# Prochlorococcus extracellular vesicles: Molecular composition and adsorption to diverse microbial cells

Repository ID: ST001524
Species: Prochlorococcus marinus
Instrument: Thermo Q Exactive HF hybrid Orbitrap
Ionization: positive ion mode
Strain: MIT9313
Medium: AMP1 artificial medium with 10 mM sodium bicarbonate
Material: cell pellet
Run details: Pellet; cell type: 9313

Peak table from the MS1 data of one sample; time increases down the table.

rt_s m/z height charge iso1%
1120 167.068 3.1e5 - -
1121 201.039 4.7e5 - -
1121 231.983 3.9e5 - -
1121 314.002 2.0e5 - -
1121 227.018 1.7e5 - -
1121 240.998 1.0e5 - -
1122 221.023 6.8e5 - -
1122 200.042 4.0e5 - -
1122 233.980 1.2e5 - -
1123 314.997 1.8e5 - -
1123 498.951 1.0e5 - -
1123 350.017 7.4e4 - -
1125 199.006 1.7e5 - -
1125 267.976 1.3e5 - -
1125 210.072 8.6e4 - -
1130 284.988 8.3e4 - -
1131 313.000 6.5e5 - -
1132 238.115 1.6e5 - -
1132 140.004 9.0e4 - -
1133 197.101 7.0e4 - -
1135 194.059 1.9e5 - -
1135 231.116 1.8e5 - -
1135 318.112 1.3e5 1 27
1135 523.896 8.7e4 - -
1135 112.062 7.5e4 - -
1135 172.072 6.6e4 - -
1137 130.098 1.7e5 - -
1138 206.077 1.4e5 - -
1140 118.065 2.9e5 - -
1142 215.093 1.3e5 - -
1142 193.057 1.2e5 - -
1143 165.051 2.8e5 - -
1145 169.046 1.3e5 - -
1147 145.108 1.3e5 - -
1147 121.076 7.0e4 - -
1148 152.039 7.0e4 - -
1150 87.092 2.0e5 - -
1150 153.113 7.0e4 - -
1152 196.017 9.4e4 - -
1155 154.990 1.5e5 - -
1155 165.077 7.3e4 - -
1156 142.052 2.3e5 - -
1157 232.984 1.1e5 - -
1160 155.982 1.1e5 - -
1160 157.097 6.7e4 - -
1161 228.196 7.7e4 - -
1166 255.963 7.7e4 - -
1174 143.048 2.8e5 - -
1174 244.033 1.9e5 - -
1174 237.001 1.7e5 - -
1181 143.011 8.8e4 - -
1186 130.061 2.3e5 - -
1188 260.997 1.6e5 - -
1188 259.963 1.1e5 - -
1195 142.054 7.9e4 - -
1196 239.965 6.6e4 - -
1199 82.014 3.0e5 - -
1199 165.064 1.5e5 - -
1209 117.066 3.2e5 - -
1209 145.097 2.8e5 - -
1209 143.082 2.2e5 - -
1209 131.082 1.7e5 - -
1209 114.103 1.6e5 - -
1209 146.093 8.5e4 - -
1209 149.023 8.3e4 - -
1209 153.113 7.8e4 - -
1209 169.109 7.2e4 - -
1212 195.088 8.1e4 - -
1212 276.975 6.8e4 - -
1213 152.036 1.7e5 - -
1216 87.092 2.9e5 - -
1216 128.118 2.6e5 - -
1216 88.051 2.2e5 - -
1217 254.966 8.0e4 - -
1218 102.092 7.7e4 - -
1219 140.021 1.7e5 - -
1219 165.064 1.6e5 - -
1221 291.023 1.8e5 - -
1222 167.013 2.4e5 - -
1222 249.996 6.6e4 - -
1224 198.009 1.4e5 - -
1227 87.092 2.6e5 - -
1227 128.118 2.1e5 - -
1228 181.048 1.5e5 - -
1228 348.977 9.2e4 - -
1228 205.004 6.8e4 - -
1230 97.992 3.2e5 - -
1230 157.028 1.4e5 - -
1232 203.007 4.2e5 - -
1232 208.039 2.0e5 - -
1232 195.974 1.5e5 - -
1237 128.118 1.9e5 - -
1237 234.077 8.7e4 - -
1241 570.999 8.5e4 - -
1242 212.986 9.5e4 - -
1243 242.999 1.0e5 - -
1246 150.077 6.9e4 - -
1248 86.072 3.9e5 - -
1248 135.067 1.3e5 - -
1250 165.064 1.6e5 - -
